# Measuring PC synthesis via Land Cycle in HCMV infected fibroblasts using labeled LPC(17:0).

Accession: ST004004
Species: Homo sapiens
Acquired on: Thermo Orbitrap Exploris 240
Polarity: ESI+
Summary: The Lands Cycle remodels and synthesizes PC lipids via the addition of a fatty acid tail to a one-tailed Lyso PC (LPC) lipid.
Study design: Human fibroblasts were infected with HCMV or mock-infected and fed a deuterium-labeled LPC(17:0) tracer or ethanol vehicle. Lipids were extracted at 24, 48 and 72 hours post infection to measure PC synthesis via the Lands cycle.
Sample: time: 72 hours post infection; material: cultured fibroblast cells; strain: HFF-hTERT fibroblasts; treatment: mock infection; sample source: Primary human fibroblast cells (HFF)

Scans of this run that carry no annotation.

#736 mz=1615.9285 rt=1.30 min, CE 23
[[356.9763, 829]; [454.1070, 809]; [711.1746, 999]; [753.8604, 878]; [867.9156, 844]]

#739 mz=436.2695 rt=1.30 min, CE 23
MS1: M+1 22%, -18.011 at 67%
[[50.5406, 818]; [58.5842, 999]; [72.4472, 839]; [73.8732, 911]; [74.1435, 833]; [75.4855, 867]; [93.1153, 845]; [98.1993, 763]; [138.5039, 773]; [188.3946, 885]; [206.2149, 855]]

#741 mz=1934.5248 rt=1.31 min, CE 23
[[236.4812, 914]; [241.5733, 886]; [335.2780, 868]; [354.4991, 887]; [1477.2161, 999]]

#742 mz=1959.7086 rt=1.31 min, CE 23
[[243.1812, 870]; [301.1019, 789]; [501.8702, 725]; [573.3586, 763]; [587.1445, 801]; [1163.3478, 814]; [1472.2249, 999]]

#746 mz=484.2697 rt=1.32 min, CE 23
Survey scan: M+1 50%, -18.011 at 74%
[[116.0434, 306]; [192.8172, 331]; [222.8556, 372]; [319.0693, 321]; [340.3888, 308]; [484.2751, 999]]

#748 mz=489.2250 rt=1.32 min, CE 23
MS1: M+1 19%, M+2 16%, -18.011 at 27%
[[57.1037, 61]; [71.0714, 81]; [93.5795, 70]; [121.4639, 70]; [157.4658, 63]; [158.9172, 66]; [296.3902, 68]; [303.5127, 77]; [489.2248, 999]]

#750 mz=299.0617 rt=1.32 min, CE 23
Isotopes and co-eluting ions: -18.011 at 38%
[[94.0365, 560]; [103.9437, 585]; [179.8610, 634]; [299.0613, 999]]

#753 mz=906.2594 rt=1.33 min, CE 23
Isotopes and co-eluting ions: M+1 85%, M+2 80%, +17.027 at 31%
[[100.0565, 760]; [100.0613, 749]; [129.0617, 723]; [141.8241, 834]; [220.8806, 832]; [470.3147, 999]; [505.9987, 809]]

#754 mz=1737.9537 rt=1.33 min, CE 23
[[162.3554, 880]; [165.4295, 865]; [248.5080, 921]; [304.4958, 919]; [326.6723, 866]; [383.2402, 918]; [690.7761, 999]; [1700.4274, 997]]

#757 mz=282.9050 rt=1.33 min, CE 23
[[63.0320, 866]; [70.0869, 774]; [83.9519, 873]; [201.1871, 999]]

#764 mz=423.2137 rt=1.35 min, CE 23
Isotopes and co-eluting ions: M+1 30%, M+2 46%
[[68.0407, 75]; [113.8635, 75]; [116.0581, 84]; [117.0201, 93]; [117.9089, 71]; [120.0980, 72]; [232.2240, 86]; [262.9887, 84]; [296.2187, 95]; [318.0551, 88]; [327.2965, 70]; [410.8784, 75]; [423.2133, 999]]

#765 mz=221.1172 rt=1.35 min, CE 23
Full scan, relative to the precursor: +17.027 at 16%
[[90.9765, 233]; [93.8813, 49]; [103.0651, 45]; [221.1171, 999]]

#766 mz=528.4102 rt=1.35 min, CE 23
[[77.7692, 917]; [129.0660, 999]; [129.5930, 961]]

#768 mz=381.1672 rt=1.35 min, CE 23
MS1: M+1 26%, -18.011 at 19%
[[70.0052, 65]; [84.9586, 64]; [202.0657, 99]; [294.1439, 61]; [343.3455, 61]; [377.4161, 70]; [381.1668, 999]]

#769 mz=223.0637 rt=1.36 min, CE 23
[[50.6020, 110]; [56.8658, 101]; [59.4318, 115]; [75.9967, 108]; [223.0636, 999]]

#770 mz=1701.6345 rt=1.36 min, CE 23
[[165.7238, 779]; [188.2946, 844]; [239.5791, 745]; [241.1679, 809]; [278.8024, 819]; [430.3540, 913]; [442.7579, 777]; [622.1526, 952]; [902.7912, 999]]

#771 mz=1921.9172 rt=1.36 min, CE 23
[[155.7548, 999]; [157.3625, 825]; [213.1063, 866]; [244.5442, 991]; [950.6880, 956]; [1006.8838, 878]; [1366.0341, 916]; [1653.3489, 907]]

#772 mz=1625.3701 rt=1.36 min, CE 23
[[157.6403, 498]; [160.2809, 555]; [168.5635, 647]; [202.0888, 999]; [245.5043, 592]; [355.8574, 540]; [396.0999, 527]; [433.2916, 511]; [734.0169, 640]; [940.2382, 589]; [1010.9609, 619]]

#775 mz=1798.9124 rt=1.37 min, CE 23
[[160.1507, 857]; [208.1339, 810]; [224.4033, 999]; [332.8833, 858]; [427.9631, 846]; [510.1369, 994]; [706.6451, 849]]

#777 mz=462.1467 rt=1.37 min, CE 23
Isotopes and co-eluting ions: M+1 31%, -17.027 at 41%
[[50.1053, 979]; [50.2807, 965]; [59.9546, 999]]

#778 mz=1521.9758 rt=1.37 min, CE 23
[[157.5379, 125]; [174.6741, 126]; [175.5900, 130]; [208.7968, 119]; [421.0176, 115]; [590.6863, 124]; [968.9171, 155]; [971.0978, 140]; [1184.8337, 135]; [1413.1847, 150]; [1521.9683, 999]]

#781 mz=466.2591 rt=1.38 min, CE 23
[[72.6527, 937]; [72.6585, 841]; [75.7115, 755]; [79.3203, 931]; [82.8122, 838]; [86.3201, 940]; [121.2326, 984]; [171.3771, 790]; [197.0470, 999]; [202.0405, 883]; [247.4557, 926]; [282.4917, 862]; [414.4562, 900]]

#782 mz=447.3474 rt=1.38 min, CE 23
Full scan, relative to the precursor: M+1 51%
[[75.9799, 758]; [78.0233, 692]; [92.9834, 703]; [181.2063, 916]; [269.8965, 758]; [296.1513, 749]; [307.9115, 737]; [334.7291, 826]; [404.7054, 852]; [429.1477, 999]; [442.1819, 821]]

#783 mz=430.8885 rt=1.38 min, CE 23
[[189.0730, 470]; [191.8950, 419]; [233.2202, 489]; [343.0138, 489]; [361.0251, 999]; [377.0790, 597]]

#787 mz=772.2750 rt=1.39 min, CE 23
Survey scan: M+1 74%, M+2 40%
[[80.9480, 999]; [92.1297, 337]; [295.1042, 364]; [369.1216, 525]; [555.7590, 405]; [749.0010, 378]]

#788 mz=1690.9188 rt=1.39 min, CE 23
[[162.0819, 894]; [194.8018, 755]; [201.0700, 877]; [223.7276, 920]; [351.1204, 801]; [363.4546, 999]; [381.4765, 744]; [451.4393, 796]; [666.2900, 995]; [841.5340, 882]; [1058.8254, 981]; [1095.0027, 767]]

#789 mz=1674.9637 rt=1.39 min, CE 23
[[164.6897, 999]; [249.4453, 941]; [272.5021, 978]; [492.6751, 991]; [885.6672, 994]; [942.9477, 994]]

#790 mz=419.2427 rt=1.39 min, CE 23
[[117.9438, 876]; [203.0067, 892]; [241.0668, 902]; [242.1691, 866]; [255.1809, 999]]

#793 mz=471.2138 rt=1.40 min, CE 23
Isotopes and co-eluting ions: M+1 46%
[[78.9696, 124]; [128.9026, 113]; [199.0333, 128]; [263.8826, 128]; [341.4016, 127]; [471.2137, 999]]

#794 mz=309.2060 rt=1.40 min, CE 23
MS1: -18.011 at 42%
[[60.0466, 417]; [80.9478, 999]; [224.2843, 402]; [259.1460, 386]]

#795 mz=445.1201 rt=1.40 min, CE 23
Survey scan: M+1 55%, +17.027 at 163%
[[70.9953, 699]; [125.8739, 688]; [132.9033, 883]; [191.8267, 733]; [297.9574, 766]; [359.0260, 999]; [359.7249, 733]; [378.1121, 745]]

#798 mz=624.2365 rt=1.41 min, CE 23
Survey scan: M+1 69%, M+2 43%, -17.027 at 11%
[[132.9691, 364]; [142.0180, 338]; [221.0840, 416]; [239.0943, 385]; [281.0513, 402]; [295.1031, 999]]

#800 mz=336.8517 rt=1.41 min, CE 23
[[60.0452, 783]; [82.0844, 865]; [126.1172, 999]; [221.7544, 774]; [276.1656, 759]]

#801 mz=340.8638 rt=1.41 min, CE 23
[[54.0498, 470]; [99.9496, 520]; [173.0961, 999]; [319.3987, 534]]

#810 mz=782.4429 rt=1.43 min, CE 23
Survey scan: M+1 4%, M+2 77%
[[82.9450, 70]; [196.8659, 63]; [198.8621, 100]; [254.8238, 198]; [256.8209, 267]; [258.8186, 88]; [312.7831, 76]; [314.7797, 222]; [316.7773, 93]; [370.7411, 58]; [372.7388, 274]; [374.7350, 247]; [428.7000, 140]; [430.6968, 718]; [432.6938, 999]; [434.6903, 222]; [486.6582, 57]; [488.6552, 348]; [490.6523, 770]; [546.6138, 272]; [548.6106, 759]; [550.6078, 403]; [604.5713, 56]; [606.5690, 290]; [608.5662, 239]; [664.5297, 79]; [666.5242, 87]; [782.4402, 57]]

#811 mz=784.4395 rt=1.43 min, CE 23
[[82.9451, 75]; [196.8654, 73]; [198.8629, 95]; [254.8248, 82]; [256.8207, 299]; [258.8177, 183]; [312.7823, 41]; [314.7787, 148]; [316.7758, 195]; [372.7378, 170]; [374.7347, 356]; [376.7331, 122]; [430.6964, 479]; [432.6934, 999]; [434.6904, 734]; [436.6879, 97]; [488.6556, 234]; [490.6519, 631]; [546.6169, 78]; [548.6099, 461]; [550.6077, 666]; [552.6043, 298]; [606.5690, 112]; [608.5667, 420]; [610.5630, 252]; [666.5251, 69]; [668.5211, 66]; [713.7296, 34]]

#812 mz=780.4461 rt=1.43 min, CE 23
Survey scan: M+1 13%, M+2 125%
[[82.9450, 73]; [161.9098, 24]; [196.8648, 105]; [198.8629, 33]; [254.8234, 300]; [256.8207, 250]; [258.8173, 33]; [312.7826, 151]; [314.7787, 179]; [316.7770, 31]; [370.7411, 147]; [372.7382, 383]; [372.7660, 26]; [374.7351, 124]; [428.6696, 24]; [428.6997, 443]; [430.6966, 999]; [432.6934, 507]; [486.6604, 158]; [488.6552, 686]; [490.6520, 516]; [544.6179, 151]; [546.6135, 645]; [548.6105, 631]; [604.5722, 195]; [606.5695, 321]; [662.5320, 39]; [664.5272, 104]]

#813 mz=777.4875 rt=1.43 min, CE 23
[[93.0027, 206]; [153.8452, 212]; [166.9485, 186]; [176.8518, 221]; [190.9931, 205]; [252.9461, 213]; [254.8247, 345]; [331.2354, 189]; [415.3362, 251]; [428.7005, 768]; [430.6947, 999]; [467.3035, 221]; [486.6586, 304]; [488.6554, 720]; [546.6134, 846]; [731.0228, 223]]

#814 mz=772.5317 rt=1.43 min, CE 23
[[80.9479, 980]; [209.0416, 529]; [239.0950, 999]; [295.1028, 701]; [375.3782, 594]; [422.6833, 936]; [540.5984, 700]; [633.6453, 559]]

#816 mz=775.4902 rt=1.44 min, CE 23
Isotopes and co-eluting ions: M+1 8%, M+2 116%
[[99.1102, 406]; [151.1130, 342]; [153.8367, 387]; [325.0786, 366]; [370.7408, 410]; [426.6763, 429]; [428.7000, 999]; [486.6579, 622]; [544.6177, 551]; [602.5729, 560]]

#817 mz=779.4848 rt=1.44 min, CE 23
[[82.9449, 278]; [115.8900, 159]; [128.1384, 136]; [189.1089, 138]; [237.2327, 123]; [254.8246, 278]; [256.8217, 319]; [264.7116, 120]; [310.9937, 128]; [312.7833, 166]; [334.6965, 131]; [349.6837, 126]; [370.7410, 255]; [372.7390, 286]; [428.7003, 330]; [430.6972, 999]; [432.6923, 615]; [486.6597, 161]; [488.6526, 721]; [490.6521, 579]; [546.6144, 528]; [548.6107, 504]; [579.4883, 118]; [604.5701, 210]; [606.5695, 432]; [684.4102, 132]]

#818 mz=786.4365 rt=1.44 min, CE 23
[[82.9450, 148]; [198.8627, 67]; [200.8591, 77]; [256.8208, 320]; [258.8174, 285]; [260.8151, 61]; [314.7790, 68]; [316.7767, 183]; [318.7731, 72]; [372.7386, 149]; [374.7341, 351]; [376.7327, 248]; [378.7294, 62]; [430.6958, 208]; [432.6939, 806]; [434.6904, 999]; [436.6872, 434]; [438.6860, 69]; [488.6587, 48]; [490.6521, 311]; [548.6104, 186]; [550.6069, 758]; [552.6051, 684]; [554.6017, 138]; [608.5665, 212]; [610.5618, 354]; [612.5612, 153]; [668.5226, 79]]

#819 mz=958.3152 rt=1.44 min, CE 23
[[141.9703, 73]; [254.8242, 80]; [256.8215, 161]; [326.3694, 72]; [430.6983, 226]; [432.6942, 383]; [434.6923, 184]; [437.7670, 72]; [488.6562, 202]; [490.6520, 353]; [546.6136, 255]; [548.6102, 869]; [550.6072, 656]; [552.6064, 140]; [604.5740, 104]; [606.5702, 458]; [608.5660, 644]; [610.5637, 89]; [662.5328, 104]; [664.5293, 605]; [666.5240, 999]; [668.5229, 343]; [722.4877, 89]; [724.4848, 211]; [726.4846, 117]; [780.4454, 135]; [782.4414, 420]; [784.4410, 314]]

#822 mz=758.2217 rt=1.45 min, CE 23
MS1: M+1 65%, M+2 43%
[[85.0654, 28]; [149.0451, 116]; [155.1930, 31]; [167.0558, 121]; [174.1185, 31]; [221.0848, 130]; [225.0434, 63]; [239.0953, 186]; [281.0509, 246]; [295.1036, 62]; [299.0618, 999]; [300.0638, 41]; [313.1156, 45]; [341.0182, 91]; [345.3317, 35]; [355.0703, 380]; [359.0283, 347]; [402.0833, 31]; [415.0370, 357]; [423.8063, 30]; [429.0884, 696]; [503.1073, 509]; [520.1281, 31]; [542.1766, 36]; [643.7856, 33]; [758.2241, 63]]

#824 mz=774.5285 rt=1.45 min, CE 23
[[99.9977, 462]; [284.9270, 530]; [306.9948, 623]; [424.6791, 999]]

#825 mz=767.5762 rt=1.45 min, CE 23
[[80.9480, 779]; [136.8523, 879]; [361.7132, 869]; [431.9681, 753]; [571.7461, 999]]

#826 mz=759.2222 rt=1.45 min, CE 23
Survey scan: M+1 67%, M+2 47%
[[167.0555, 119]; [194.1198, 75]; [221.0848, 233]; [225.0434, 96]; [226.0423, 76]; [239.0950, 209]; [281.0512, 449]; [282.0531, 243]; [296.1040, 106]; [299.0613, 999]; [300.0619, 529]; [341.0194, 119]; [355.0701, 314]; [356.0713, 270]; [359.0291, 305]; [360.0295, 305]; [415.0376, 298]; [416.0378, 381]; [429.0877, 496]; [430.0883, 545]; [503.1078, 369]; [504.1085, 697]; [550.0358, 84]; [616.7283, 89]; [759.2211, 108]]

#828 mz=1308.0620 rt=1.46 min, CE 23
[[136.1092, 11]; [224.0121, 12]; [265.9177, 10]; [324.9908, 10]; [460.7220, 12]; [490.6544, 10]; [608.5679, 19]; [662.5295, 19]; [664.5276, 41]; [666.5271, 46]; [722.4868, 15]; [724.4895, 17]; [776.4543, 13]; [778.4479, 154]; [780.4446, 640]; [782.4415, 999]; [784.4389, 676]; [786.4361, 146]; [788.4294, 17]; [954.3192, 37]; [956.3169, 127]; [958.3160, 137]; [960.3116, 61]; [966.2983, 13]; [1014.2808, 22]; [1016.2748, 44]; [1018.2737, 24]; [1284.5212, 14]]

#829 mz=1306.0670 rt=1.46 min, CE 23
[[202.0656, 19]; [365.6985, 14]; [393.7341, 12]; [403.0605, 14]; [428.1973, 13]; [548.6089, 19]; [662.5285, 15]; [664.5252, 19]; [666.5246, 34]; [722.4833, 23]; [724.4773, 14]; [776.4535, 33]; [778.4474, 403]; [780.4447, 999]; [782.4416, 935]; [784.4385, 289]; [786.4373, 41]; [788.4341, 30]; [873.4951, 14]; [952.3234, 19]; [954.3166, 80]; [956.3165, 160]; [958.3131, 79]; [1012.2797, 27]; [1014.2758, 37]; [1016.2748, 23]; [1043.5885, 13]; [1074.2260, 13]]

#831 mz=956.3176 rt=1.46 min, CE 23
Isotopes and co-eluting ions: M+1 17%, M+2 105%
[[138.9066, 85]; [203.0851, 335]; [254.8241, 125]; [256.8212, 230]; [312.7818, 101]; [372.7385, 136]; [374.7362, 83]; [428.6995, 148]; [430.6970, 430]; [432.6929, 365]; [488.6551, 342]; [490.6520, 272]; [544.6194, 154]; [546.6141, 766]; [548.6110, 953]; [550.6074, 300]; [604.5727, 179]; [606.5701, 614]; [608.5673, 320]; [662.5320, 412]; [664.5294, 999]; [666.5241, 570]; [720.4921, 100]; [722.4833, 316]; [724.4833, 189]; [778.4495, 109]; [780.4424, 431]; [782.4433, 325]]

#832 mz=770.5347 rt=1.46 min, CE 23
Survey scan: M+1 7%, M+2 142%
[[86.0451, 861]; [107.9155, 892]; [241.2246, 999]; [554.7183, 953]; [712.5697, 956]; [721.3274, 988]]
